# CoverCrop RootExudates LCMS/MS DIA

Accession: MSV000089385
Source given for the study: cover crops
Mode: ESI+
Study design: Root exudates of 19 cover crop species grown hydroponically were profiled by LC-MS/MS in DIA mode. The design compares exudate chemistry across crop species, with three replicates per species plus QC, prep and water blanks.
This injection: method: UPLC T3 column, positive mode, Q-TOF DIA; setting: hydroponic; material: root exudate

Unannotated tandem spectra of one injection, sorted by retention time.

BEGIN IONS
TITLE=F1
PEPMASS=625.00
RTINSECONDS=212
114.092 12
120.081 8
162.041 7
177.093 5
208.134 6
287.111 6
289.163 6
303.142 5
393.206 5
394.232 100
395.234 19
407.189 9
433.206 6
471.355 25
472.358 6
506.332 23
507.335 6
539.268 7
END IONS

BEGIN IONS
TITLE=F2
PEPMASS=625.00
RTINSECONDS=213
91.054 4
114.092 13
120.081 6
162.042 6
228.160 4
287.111 4
289.162 5
393.208 6
394.232 100
395.235 21
407.190 8
410.203 4
433.205 5
471.355 23
472.357 5
506.332 20
507.335 5
539.268 5
END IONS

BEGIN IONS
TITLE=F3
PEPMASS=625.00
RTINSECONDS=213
91.055 3
114.092 13
120.081 4
162.041 3
177.092 3
228.160 3
372.248 3
393.208 7
394.231 100
394.433 4
395.235 19
407.189 7
410.202 4
471.355 17
472.357 4
506.332 14
507.334 4
539.267 4
END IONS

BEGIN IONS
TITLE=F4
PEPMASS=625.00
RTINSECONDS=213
91.055 3
114.092 12
120.081 4
134.060 3
228.160 4
372.249 3
393.209 11
394.231 100
394.433 4
395.234 20
396.237 3
407.189 8
410.203 4
471.354 17
472.358 4
506.332 15
507.335 4
539.268 3
END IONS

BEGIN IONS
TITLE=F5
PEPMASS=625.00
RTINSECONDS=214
91.054 4
114.092 12
120.081 5
134.060 4
184.074 3
228.159 5
372.249 3
393.209 24
394.231 100
394.432 4
395.234 20
407.189 11
410.202 4
471.354 20
472.357 5
506.331 21
507.334 5
539.267 4
END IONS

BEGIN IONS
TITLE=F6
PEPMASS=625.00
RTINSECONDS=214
91.055 4
114.092 11
120.081 7
134.060 4
184.075 5
228.160 6
393.210 49
394.231 100
395.234 18
407.189 16
409.186 4
410.202 4
471.354 21
472.358 5
506.332 31
507.335 8
523.310 4
539.268 5
END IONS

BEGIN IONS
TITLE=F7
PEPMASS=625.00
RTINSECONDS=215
91.055 5
114.092 10
120.081 8
184.074 7
228.159 6
245.138 5
393.210 92
394.230 100
395.233 19
407.190 21
409.185 6
410.200 5
471.355 20
472.358 5
506.332 40
507.335 11
523.310 6
539.270 5
END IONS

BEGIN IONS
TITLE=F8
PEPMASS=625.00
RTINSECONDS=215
114.092 7
120.081 6
133.086 4
184.074 5
210.149 4
228.160 5
393.210 100
394.228 78
395.231 14
407.190 16
407.262 4
409.184 6
471.354 16
472.357 4
506.331 33
507.334 9
523.310 4
539.269 4
END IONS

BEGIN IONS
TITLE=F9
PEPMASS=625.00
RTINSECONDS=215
114.092 7
120.081 5
133.087 4
184.074 4
210.150 3
228.160 6
393.210 100
393.411 4
394.229 80
395.232 14
407.190 12
407.263 3
409.184 6
410.198 3
471.355 18
472.357 4
506.331 33
507.334 8
END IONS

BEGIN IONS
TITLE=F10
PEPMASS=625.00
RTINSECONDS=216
114.092 8
120.081 4
133.087 4
184.074 5
228.160 8
393.210 100
393.411 4
394.229 86
395.232 16
407.189 10
407.262 4
409.184 6
410.199 4
471.355 20
472.359 5
479.284 3
506.332 38
507.335 10
END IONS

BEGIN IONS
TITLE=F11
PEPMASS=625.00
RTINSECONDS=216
114.092 7
120.081 4
133.087 4
184.074 5
228.160 7
393.210 100
393.411 4
394.228 79
395.232 15
407.189 8
407.263 4
409.184 6
410.198 4
471.355 18
472.358 4
479.283 4
506.332 38
507.335 10
END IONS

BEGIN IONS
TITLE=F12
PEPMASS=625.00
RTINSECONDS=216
114.092 5
120.081 4
133.087 4
184.074 5
228.160 5
393.210 100
393.411 4
394.227 64
395.231 11
407.189 8
407.263 3
409.184 6
410.197 3
471.355 14
472.359 4
479.284 3
506.332 32
507.335 8
END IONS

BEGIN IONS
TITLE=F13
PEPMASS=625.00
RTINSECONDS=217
114.092 3
120.081 4
133.087 4
184.074 5
210.150 2
228.160 3
393.210 100
393.411 4
394.226 48
395.229 8
407.190 7
409.184 6
410.196 3
471.355 11
472.358 3
479.284 2
506.332 26
507.335 6
END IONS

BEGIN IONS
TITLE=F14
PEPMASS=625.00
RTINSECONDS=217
89.060 2
114.092 3
120.081 3
133.087 4
184.074 5
210.150 2
266.184 2
393.210 100
393.410 4
394.224 40
395.227 7
407.190 7
409.183 6
410.194 2
471.354 9
472.358 2
506.332 30
507.335 8
END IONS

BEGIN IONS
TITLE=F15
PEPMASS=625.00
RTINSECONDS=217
89.060 2
114.092 3
120.081 4
133.087 4
184.074 5
210.149 3
266.184 3
393.210 100
393.410 4
394.225 45
395.228 8
407.189 7
409.184 6
410.195 3
471.354 10
472.358 3
506.332 34
507.335 9
END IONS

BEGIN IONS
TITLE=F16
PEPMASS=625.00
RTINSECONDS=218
104.107 3
114.092 3
120.081 4
133.086 4
184.074 8
210.150 5
266.184 5
393.210 100
393.411 4
394.227 60
395.230 11
407.189 8
409.184 6
410.196 3
428.206 3
471.354 8
506.332 27
507.335 7
END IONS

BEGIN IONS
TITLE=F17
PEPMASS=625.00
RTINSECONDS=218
89.060 3
104.107 5
120.081 4
133.087 4
184.074 11
210.149 6
266.184 6
393.210 100
394.227 50
395.230 10
407.189 10
407.263 2
409.184 7
410.196 4
428.205 4
471.354 6
506.332 17
507.334 4
END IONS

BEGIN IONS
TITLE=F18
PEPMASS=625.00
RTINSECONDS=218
89.060 4
104.107 4
120.081 2
133.086 5
184.074 10
210.149 3
266.185 3
349.184 2
393.209 100
394.226 54
395.229 7
407.189 12
407.262 2
409.184 9
410.194 3
428.205 4
471.354 4
506.331 9
END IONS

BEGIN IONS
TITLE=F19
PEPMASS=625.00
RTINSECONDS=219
89.060 3
114.092 3
120.081 2
133.087 4
184.074 3
220.134 3
381.200 3
393.210 100
393.411 4
394.217 23
395.219 4
407.190 6
409.184 6
471.354 11
472.357 2
493.300 4
506.331 12
507.334 3
END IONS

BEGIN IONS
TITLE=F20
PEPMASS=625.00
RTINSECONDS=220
91.055 5
114.092 7
120.081 6
177.088 6
220.134 5
289.163 4
303.142 5
393.210 100
394.217 21
407.189 7
409.184 6
471.355 19
472.358 5
493.301 11
506.331 34
507.335 9
523.310 5
583.295 6
END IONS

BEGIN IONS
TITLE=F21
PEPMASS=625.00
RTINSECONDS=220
91.055 11
110.071 10
114.092 14
120.081 17
136.076 9
156.077 15
177.091 15
289.163 13
303.142 16
393.208 86
394.216 21
471.354 27
493.300 30
505.300 11
506.331 100
507.334 26
523.308 12
583.293 14
END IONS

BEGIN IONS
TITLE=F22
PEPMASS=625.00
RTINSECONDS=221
91.055 10
110.070 13
114.092 13
120.081 15
136.076 10
156.077 17
177.091 11
289.162 12
303.142 15
393.207 32
471.354 10
493.300 34
505.299 11
506.331 100
507.334 26
523.309 13
583.294 13
597.274 8
END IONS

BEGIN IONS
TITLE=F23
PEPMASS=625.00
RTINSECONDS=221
91.054 10
110.070 12
114.092 11
120.081 13
136.076 8
156.077 18
177.091 9
289.163 13
303.142 12
393.203 24
493.300 41
494.302 11
505.299 11
506.331 100
507.334 24
523.309 14
583.293 12
597.273 7
END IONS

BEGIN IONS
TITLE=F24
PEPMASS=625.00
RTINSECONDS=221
91.055 7
110.071 9
114.092 9
120.081 9
156.077 13
289.163 11
301.126 7
303.141 8
393.201 18
493.300 39
494.303 10
505.300 10
506.331 100
507.334 26
522.300 6
523.310 11
583.294 9
597.274 6
END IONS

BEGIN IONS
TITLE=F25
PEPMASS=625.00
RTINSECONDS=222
110.071 5
114.092 6
120.081 6
156.077 7
177.094 4
289.162 9
301.125 6
303.141 5
393.201 9
484.350 5
493.300 26
494.303 7
505.300 5
506.331 100
507.334 26
522.302 5
523.309 7
583.295 6
END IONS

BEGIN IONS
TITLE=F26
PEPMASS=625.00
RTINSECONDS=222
114.092 5
120.081 4
156.077 4
289.163 8
301.125 5
303.142 5
393.202 5
417.174 4
484.349 4
493.299 18
494.302 4
505.300 5
506.331 100
507.334 25
508.337 4
522.301 4
523.309 5
583.293 5
END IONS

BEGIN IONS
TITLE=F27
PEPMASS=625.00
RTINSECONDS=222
114.092 6
120.081 5
149.024 4
177.092 5
289.163 7
301.126 5
303.142 8
393.202 5
417.174 6
421.278 6
484.350 4
493.300 17
494.303 5
505.301 8
506.332 100
507.334 26
523.309 5
583.294 5
END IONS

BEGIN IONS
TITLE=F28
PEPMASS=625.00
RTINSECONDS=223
91.054 6
114.091 8
120.080 9
149.023 8
177.092 7
289.162 6
303.142 12
348.189 6
417.173 7
421.278 10
477.230 6
493.299 24
494.302 6
505.300 18
506.331 100
507.334 26
523.309 6
583.292 8
END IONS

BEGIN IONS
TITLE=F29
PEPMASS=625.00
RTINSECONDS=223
86.097 9
91.055 10
114.091 13
120.081 17
149.024 13
303.142 17
347.167 9
348.188 8
381.200 9
421.279 15
477.230 9
493.299 46
494.301 11
505.299 40
506.329 100
507.333 26
523.308 10
583.293 14
END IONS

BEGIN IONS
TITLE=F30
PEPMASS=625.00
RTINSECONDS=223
91.054 11
114.092 15
120.081 20
149.024 12
177.092 15
289.164 10
303.142 13
347.167 12
421.278 14
466.253 11
477.231 12
493.300 63
494.302 14
505.300 44
506.330 100
507.333 24
523.309 12
583.293 17
END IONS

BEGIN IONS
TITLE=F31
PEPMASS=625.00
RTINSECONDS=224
86.097 9
91.054 9
114.092 11
120.080 15
177.091 10
347.168 10
405.172 8
449.108 8
466.251 9
477.231 10
479.319 9
493.300 47
494.303 11
505.299 24
506.330 100
507.332 25
523.309 11
583.292 10
END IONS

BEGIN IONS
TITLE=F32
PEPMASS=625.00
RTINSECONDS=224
86.097 6
91.055 5
114.092 7
120.080 8
177.092 8
246.150 5
347.168 7
449.109 6
477.231 6
479.319 9
493.299 24
494.301 6
505.300 13
506.331 100
507.334 26
523.308 8
578.352 5
583.294 7
END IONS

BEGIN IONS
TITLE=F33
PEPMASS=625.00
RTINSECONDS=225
86.097 7
114.092 7
120.081 8
177.092 8
246.150 7
347.168 11
421.278 7
449.109 7
477.232 8
479.319 9
493.300 19
505.300 16
506.331 100
507.334 26
523.308 9
578.354 7
583.294 8
601.405 9
END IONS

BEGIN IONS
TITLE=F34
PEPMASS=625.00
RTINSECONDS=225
86.097 12
91.055 12
114.092 12
120.081 16
177.092 13
287.057 13
347.169 22
421.279 21
449.109 18
451.215 12
477.231 18
493.301 28
505.300 29
506.331 100
507.332 27
523.310 14
583.294 12
601.406 13
END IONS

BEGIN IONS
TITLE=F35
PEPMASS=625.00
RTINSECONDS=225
114.092 28
120.081 35
287.057 32
319.173 31
347.168 44
393.201 27
421.278 49
449.108 39
451.216 32
477.231 42
493.300 62
505.300 48
506.329 100
507.330 30
523.309 37
556.121 29
578.352 27
583.294 29
END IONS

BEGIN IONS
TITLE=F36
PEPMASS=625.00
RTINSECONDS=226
120.081 45
177.092 41
184.074 44
287.056 50
319.173 60
347.168 57
381.200 39
393.201 46
421.278 49
449.108 66
451.216 56
477.230 61
493.300 100
505.300 58
506.328 58
523.310 63
578.352 45
583.293 38
END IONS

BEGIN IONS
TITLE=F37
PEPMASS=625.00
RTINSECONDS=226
114.092 39
120.081 42
177.093 40
184.074 62
287.056 59
319.173 56
333.188 41
347.168 56
393.201 48
437.234 41
449.108 72
451.215 68
477.231 46
484.231 42
493.299 100
505.299 44
523.309 78
524.304 39
END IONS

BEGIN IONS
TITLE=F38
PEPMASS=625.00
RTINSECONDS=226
104.108 38
114.091 34
120.081 38
184.074 82
287.056 58
319.174 33
333.189 43
347.168 55
393.202 50
437.235 73
439.159 35
449.109 75
451.215 74
484.232 54
493.300 100
505.299 39
523.311 68
524.303 38
END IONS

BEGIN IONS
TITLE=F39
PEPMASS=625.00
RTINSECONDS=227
114.092 22
120.081 24
184.074 42
287.056 34
333.188 26
347.169 36
393.202 30
437.236 100
438.240 23
439.158 30
449.108 43
451.215 57
484.232 30
493.300 69
505.299 23
507.316 21
523.310 35
584.438 20
END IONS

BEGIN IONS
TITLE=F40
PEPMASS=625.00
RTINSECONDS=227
114.092 10
120.081 11
184.074 14
287.056 19
333.189 13
347.168 16
393.202 16
437.236 100
438.241 20
439.158 18
449.108 21
451.216 36
493.300 50
494.303 12
505.299 12
507.314 12
523.308 16
584.439 11
END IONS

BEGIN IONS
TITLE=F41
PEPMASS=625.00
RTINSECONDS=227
114.092 6
120.081 6
287.055 13
333.188 7
347.168 9
393.202 9
437.236 100
438.240 20
439.158 12
449.108 17
451.215 24
453.211 7
493.300 36
494.303 9
505.300 8
507.315 8
523.309 9
584.439 6
END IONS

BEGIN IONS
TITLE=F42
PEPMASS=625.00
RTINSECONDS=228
120.081 4
133.087 5
287.055 14
333.188 5
347.168 7
393.202 7
437.236 100
438.240 19
439.157 8
449.108 18
451.215 17
453.211 7
493.300 21
494.303 5
505.300 5
507.314 6
523.309 5
584.438 4
END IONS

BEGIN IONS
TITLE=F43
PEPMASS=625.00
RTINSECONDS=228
133.087 5
287.056 12
333.189 5
347.169 6
393.202 7
437.236 100
437.448 4
438.240 19
439.159 7
449.108 18
450.112 4
451.215 12
453.211 7
493.299 12
505.300 5
507.315 4
523.309 4
584.439 4
END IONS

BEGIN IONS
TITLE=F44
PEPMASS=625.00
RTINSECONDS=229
133.086 4
287.056 9
333.188 6
347.168 4
362.242 4
393.202 6
437.236 100
437.448 4
438.240 19
439.158 5
439.241 3
449.108 13
451.216 9
453.211 6
493.299 9
505.299 5
523.309 4
584.438 3
END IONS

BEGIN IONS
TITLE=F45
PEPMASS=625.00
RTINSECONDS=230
120.080 3
133.086 4
136.076 2
137.084 4
222.149 3
393.202 3
437.236 100
437.447 4
438.239 20
439.158 13
439.242 3
440.162 3
451.215 7
453.210 6
493.300 3
505.299 4
507.315 7
584.438 5
END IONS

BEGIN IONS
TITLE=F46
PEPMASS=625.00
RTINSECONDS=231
89.060 3
120.081 3
133.087 5
136.076 3
137.084 4
222.149 3
393.202 4
437.236 100
438.240 16
439.157 11
439.238 2
440.161 2
451.215 7
453.210 8
493.300 4
505.300 3
507.315 8
584.438 4
END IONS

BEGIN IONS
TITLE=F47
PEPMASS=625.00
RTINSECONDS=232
114.092 6
120.081 7
133.088 5
136.076 7
137.084 12
222.149 10
395.216 10
437.236 100
438.240 19
451.215 10
453.210 7
480.268 5
507.315 28
508.319 8
584.438 15
585.442 5
592.368 6
619.414 7
END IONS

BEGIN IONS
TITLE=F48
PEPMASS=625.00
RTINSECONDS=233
114.092 19
120.081 16
136.076 12
137.084 16
192.103 13
222.149 15
347.168 13
395.216 34
437.236 93
438.240 19
480.268 15
505.298 14
507.316 100
508.318 25
584.438 47
585.441 15
592.367 15
619.415 23
END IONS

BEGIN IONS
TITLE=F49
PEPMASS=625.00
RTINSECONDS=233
114.092 19
120.081 14
166.123 9
192.102 15
228.161 8
347.168 10
358.197 9
395.215 31
437.235 25
447.184 10
480.268 13
505.299 20
507.315 100
508.317 26
584.438 38
585.442 13
592.368 12
619.415 22
END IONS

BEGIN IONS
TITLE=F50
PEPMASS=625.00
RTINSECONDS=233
114.091 17
120.081 12
150.091 8
192.102 19
228.160 8
335.194 10
358.198 9
395.216 33
437.233 8
447.184 11
480.267 11
505.300 21
507.316 100
508.318 25
584.439 36
585.442 11
592.367 9
619.416 23
END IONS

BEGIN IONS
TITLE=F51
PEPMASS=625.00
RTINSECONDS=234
91.055 8
114.092 15
120.081 9
150.092 9
192.102 20
228.159 7
335.194 10
395.215 32
396.219 7
447.184 11
480.267 8
505.300 19
507.316 100
508.318 25
584.438 33
585.442 11
619.415 23
620.417 7
END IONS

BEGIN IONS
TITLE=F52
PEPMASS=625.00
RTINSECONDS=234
114.092 13
120.081 7
150.092 8
156.077 6
177.092 6
192.102 19
228.160 7
335.196 6
395.216 29
447.183 10
505.300 12
507.315 100
508.319 25
523.290 6
584.438 31
585.443 10
619.415 23
620.419 7
END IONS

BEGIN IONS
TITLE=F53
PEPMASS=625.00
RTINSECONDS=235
114.092 10
120.081 5
150.092 7
192.102 15
228.159 5
395.215 22
396.219 4
447.184 8
485.334 5
505.300 5
507.315 100
508.318 25
520.346 5
523.286 5
584.438 23
585.441 7
619.416 17
620.419 5
END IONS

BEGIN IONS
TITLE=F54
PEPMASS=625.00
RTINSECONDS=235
114.092 8
120.081 4
150.092 5
192.103 15
228.161 5
395.216 20
396.219 4
447.184 6
485.334 5
507.316 100
508.318 25
509.320 4
520.346 4
523.286 5
584.438 16
585.441 5
619.416 14
620.418 5
END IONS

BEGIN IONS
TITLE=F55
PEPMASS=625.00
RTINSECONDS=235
114.092 9
120.081 4
150.092 5
192.103 14
228.160 5
395.216 24
396.219 5
447.183 6
480.267 5
485.334 5
507.316 100
508.319 25
521.258 4
523.286 5
584.439 17
585.442 5
619.416 15
620.418 5
END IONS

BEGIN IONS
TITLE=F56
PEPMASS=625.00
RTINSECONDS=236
114.092 12
120.081 4
150.092 5
192.103 13
228.161 8
395.216 40
396.219 8
447.185 8
480.268 5
485.333 5
505.299 7
507.316 100
508.319 25
523.288 5
584.439 23
585.442 8
619.416 20
620.419 7
END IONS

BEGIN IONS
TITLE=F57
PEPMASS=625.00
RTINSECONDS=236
114.092 16
120.081 5
192.102 10
228.160 11
267.167 5
347.168 5
395.215 58
396.219 12
447.184 14
485.333 5
505.299 11
507.315 100
508.318 26
523.284 5
584.438 28
585.441 9
619.415 30
620.418 10
END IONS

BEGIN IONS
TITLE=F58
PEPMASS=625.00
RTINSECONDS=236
114.092 17
192.103 6
228.160 11
347.168 6
395.216 60
396.219 11
408.247 6
447.185 20
485.333 6
505.301 11
507.316 100
508.319 26
521.261 5
584.440 28
585.442 9
592.369 6
619.417 39
620.419 12
END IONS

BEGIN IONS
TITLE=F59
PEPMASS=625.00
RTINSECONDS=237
114.092 14
162.128 5
228.161 8
347.169 7
395.216 44
396.219 9
408.248 7
447.184 15
485.334 6
505.299 7
507.316 100
508.320 25
521.260 6
584.439 20
585.443 6
592.370 7
619.416 34
620.419 11
END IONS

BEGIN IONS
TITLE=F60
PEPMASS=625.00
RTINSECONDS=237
114.092 10
162.128 5
170.118 5
333.188 5
347.168 7
395.216 27
396.220 6
408.247 5
447.184 9
465.174 6
485.333 5
507.316 100
508.319 26
521.258 6
584.439 12
592.369 6
619.416 25
620.419 8
END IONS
